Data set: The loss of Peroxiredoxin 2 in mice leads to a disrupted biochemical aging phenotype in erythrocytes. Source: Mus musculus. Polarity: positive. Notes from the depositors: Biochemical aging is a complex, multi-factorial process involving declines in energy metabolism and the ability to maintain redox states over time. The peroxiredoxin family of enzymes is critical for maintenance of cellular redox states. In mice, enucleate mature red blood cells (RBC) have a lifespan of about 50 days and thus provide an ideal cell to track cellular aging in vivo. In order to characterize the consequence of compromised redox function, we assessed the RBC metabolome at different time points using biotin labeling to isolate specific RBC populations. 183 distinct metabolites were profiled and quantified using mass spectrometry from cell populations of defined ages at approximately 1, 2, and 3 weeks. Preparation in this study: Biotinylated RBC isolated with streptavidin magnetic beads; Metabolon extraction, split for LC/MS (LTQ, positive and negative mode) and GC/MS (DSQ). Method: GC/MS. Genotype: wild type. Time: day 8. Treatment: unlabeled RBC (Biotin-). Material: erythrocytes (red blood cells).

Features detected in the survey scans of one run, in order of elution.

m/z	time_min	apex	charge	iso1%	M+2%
99.3	4.92	7.1e4	-	-	-
116.2	4.92	6.6e4	-	-	-
145.2	4.92	1.0e5	-	-	-
86.6	4.92	7.7e4	-	-	-
191.4	4.92	6.9e4	-	-	-
95.6	4.93	7.4e4	-	-	-
119.9	4.94	7.3e4	-	-	-
68.4	4.98	6.5e4	-	-	-
281.1	4.98	1.9e5	-	-	-
218.1	4.98	8.3e4	-	-	-
133.2	4.99	1.0e5	-	-	-
282.1	4.99	6.9e4	-	-	-
170.1	5.00	7.9e4	-	-	-
280.6	5.00	6.9e4	-	-	-
144.1	5.01	1.6e5	-	-	-
206.7	5.01	1.6e5	-	-	-
86.2	5.01	9.1e4	-	-	-
203.2	5.01	8.8e4	-	-	-
100.1	5.01	7.8e4	-	-	-
129.0	5.01	7.7e4	-	-	-
190.7	5.01	6.9e4	-	-	-
204.1	5.01	6.2e4	-	-	-
174.2	5.01	3.1e5	1	18	-
173.8	5.01	1.7e5	-	-	-
56.2	5.01	1.3e5	-	-	-
131.1	5.01	1.3e5	-	-	-
146.1	5.01	1.1e5	-	-	-
58.2	5.01	9.2e4	-	-	-
70.1	5.01	8.0e4	-	-	-
117.2	5.01	7.9e4	-	-	-
186.5	5.01	6.9e4	-	-	-
71.2	5.02	1.1e5	-	-	-
173.3	5.02	6.5e4	-	-	-
116.8	5.02	7.4e4	-	-	-
267.0	5.03	3.1e5	1	18	22
355.1	5.03	1.7e5	1	13	24
191.2	5.03	1.0e5	-	-	-
356.1	5.03	6.5e4	-	-	-
57.1	5.03	6.2e4	-	-	-
206.7	5.05	2.2e5	-	-	-
